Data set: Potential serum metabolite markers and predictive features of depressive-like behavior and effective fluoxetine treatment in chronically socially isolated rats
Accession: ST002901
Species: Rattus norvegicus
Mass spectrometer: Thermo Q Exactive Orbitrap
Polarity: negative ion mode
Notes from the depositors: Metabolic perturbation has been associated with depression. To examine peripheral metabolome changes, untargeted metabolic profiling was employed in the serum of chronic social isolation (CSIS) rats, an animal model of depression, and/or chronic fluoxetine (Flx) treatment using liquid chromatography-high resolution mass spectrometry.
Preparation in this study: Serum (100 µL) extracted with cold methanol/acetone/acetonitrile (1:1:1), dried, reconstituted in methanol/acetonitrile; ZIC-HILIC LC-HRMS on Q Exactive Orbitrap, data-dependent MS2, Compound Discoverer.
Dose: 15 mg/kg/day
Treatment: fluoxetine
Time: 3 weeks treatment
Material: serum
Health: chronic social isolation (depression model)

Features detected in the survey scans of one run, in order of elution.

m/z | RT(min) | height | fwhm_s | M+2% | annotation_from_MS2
174.103 | 16.54 | 6.3e5 | 13 | - |
241.092 | 16.54 | 6.0e5 | 16 | - |
393.221 | 16.54 | 5.6e5 | 10 | - |
92.035 | 16.59 | 1.1e6 | 20 | - |
168.079 | 16.65 | 5.4e6 | 13 | - | C7H10N3O2-
91.004 | 16.87 | 2.1e6 | 33 | - |
145.099 | 16.92 | 5.4e6 | 13 | - |
89.025 | 16.98 | 3.4e7 | 27 | 1 |
131.084 | 17.26 | 9.7e5 | 13 | - |
112.987 | 17.31 | 2.2e6 | 23 | - |
90.028 | 17.31 | 1.1e6 | 30 | - |
90.028 | 17.54 | 1.0e6 | 17 | - |
112.987 | 17.59 | 2.4e6 | 275 | - |
89.025 | 17.70 | 2.9e7 | 13 | - |
89.025 | 17.81 | 3.1e7 | 37 | - |
91.004 | 17.87 | 2.3e6 | 23 | - |
92.035 | 17.87 | 1.1e6 | 20 | - |
91.004 | 18.15 | 2.5e6 | 17 | - |
87.009 | 18.15 | 1.1e6 | 23 | - |
307.151 | 18.15 | 7.2e5 | 13 | - |
92.035 | 18.20 | 1.1e6 | 13 | - |
89.025 | 18.65 | 3.2e7 | 57 | 1 |
87.009 | 18.65 | 1.2e6 | 33 | - |
92.035 | 18.65 | 1.1e6 | 13 | - |
91.004 | 18.98 | 2.4e6 | 30 | - |
87.009 | 19.03 | 1.1e6 | 10 | - |
90.028 | 19.03 | 1.0e6 | 10 | - |
91.004 | 19.09 | 1.8e6 | 13 | - |
89.025 | 19.25 | 3.1e7 | 36 | 1 |
92.035 | 19.25 | 1.2e6 | 53 | - |
87.009 | 19.25 | 1.1e6 | 23 | - |
126.937 | 19.48 | 5.8e5 | 226 | - |
89.025 | 19.59 | 3.0e7 | 20 | - |
91.004 | 19.59 | 2.3e6 | 56 | - |
92.035 | 19.59 | 1.2e6 | 59 | - |
87.009 | 19.59 | 1.1e6 | 26 | - |
174.957 | 19.97 | 3.4e6 | 13 | - |
87.009 | 20.03 | 1.1e6 | 16 | - |
89.025 | 20.08 | 2.9e7 | 13 | - |
174.957 | 20.14 | 4.5e6 | 26 | 1 |
91.004 | 20.36 | 2.5e6 | 46 | - |
89.025 | 20.57 | 3.1e7 | 40 | 1 |
87.009 | 20.74 | 1.1e6 | 33 | - |
89.025 | 21.01 | 3.0e7 | 56 | - |
92.035 | 21.07 | 1.2e6 | 93 | - |
87.009 | 21.12 | 1.1e6 | 40 | - |
89.025 | 21.18 | 2.8e7 | 20 | 1 |
89.025 | 21.73 | 2.9e7 | 13 | - |
89.025 | 21.84 | 2.8e7 | 10 | - |
89.025 | 22.01 | 2.8e7 | 13 | - |
87.009 | 22.01 | 1.1e6 | 23 | - |
87.009 | 22.39 | 1.1e6 | 30 | - |
87.009 | 22.50 | 1.0e6 | 26 | - |
87.009 | 22.94 | 1.1e6 | 33 | - |
190.929 | 23.00 | 1.9e6 | 43 | 1 |
146.940 | 23.00 | 8.0e5 | 40 | 1 |
89.025 | 23.11 | 2.6e7 | 13 | - |
89.025 | 23.22 | 2.8e7 | 23 | 1 |
91.004 | 23.22 | 2.6e6 | 169 | - |
87.009 | 23.22 | 1.1e6 | 40 | - |
160.843 | 23.66 | 5.7e5 | 37 | - |
112.987 | 23.77 | 2.3e6 | 149 | - |
92.035 | 23.77 | 1.2e6 | 37 | - |
87.009 | 23.77 | 1.0e6 | 30 | - |
89.025 | 23.83 | 2.9e7 | 27 | - |
87.009 | 23.94 | 1.0e6 | 20 | - |
92.035 | 24.00 | 1.2e6 | 17 | - |
87.009 | 24.50 | 1.0e6 | 33 | - |
89.025 | 24.55 | 2.7e7 | 56 | 1 |
92.035 | 24.55 | 1.2e6 | 37 | - |
87.009 | 24.61 | 1.0e6 | 23 | - |
91.004 | 24.77 | 2.8e6 | 36 | - |
89.025 | 24.94 | 2.5e7 | 13 | - |
87.009 | 24.99 | 9.2e5 | 13 | - |
160.843 | 24.99 | 6.5e5 | 30 | - |
91.004 | 25.16 | 2.0e6 | 30 | - |
160.843 | 25.27 | 8.3e5 | 20 | - |
162.840 | 25.27 | 8.0e5 | 63 | - |
89.025 | 25.33 | 2.4e7 | 30 | - |
92.035 | 25.49 | 9.5e5 | 10 | - |
89.025 | 25.78 | 2.4e7 | 10 | - |
92.035 | 25.83 | 9.7e5 | 37 | - |
91.004 | 25.89 | 1.9e6 | 50 | - |
89.025 | 26.11 | 2.3e7 | 37 | 1 |
160.843 | 26.17 | 1.2e6 | 37 | - |
162.840 | 26.17 | 1.1e6 | 37 | - |
89.025 | 26.28 | 2.0e7 | 17 | - |
89.025 | 26.50 | 2.2e7 | 20 | - |
92.035 | 26.56 | 9.1e5 | 53 | - |
87.009 | 26.72 | 8.1e5 | 30 | - |
160.843 | 27.00 | 2.5e6 | 50 | 96 |
92.035 | 27.00 | 7.8e5 | 61 | - |
164.837 | 27.06 | 7.2e5 | 158 | 9 |
89.025 | 27.17 | 1.9e7 | 57 | - |
87.009 | 27.28 | 7.1e5 | 37 | - |
160.843 | 27.40 | 1.9e6 | 37 | - |
87.009 | 27.40 | 7.1e5 | 17 | - |
92.035 | 27.74 | 6.0e5 | 30 | - |
160.843 | 27.79 | 1.7e6 | 64 | - |
187.862 | 27.79 | 1.3e6 | 138 | 64 |
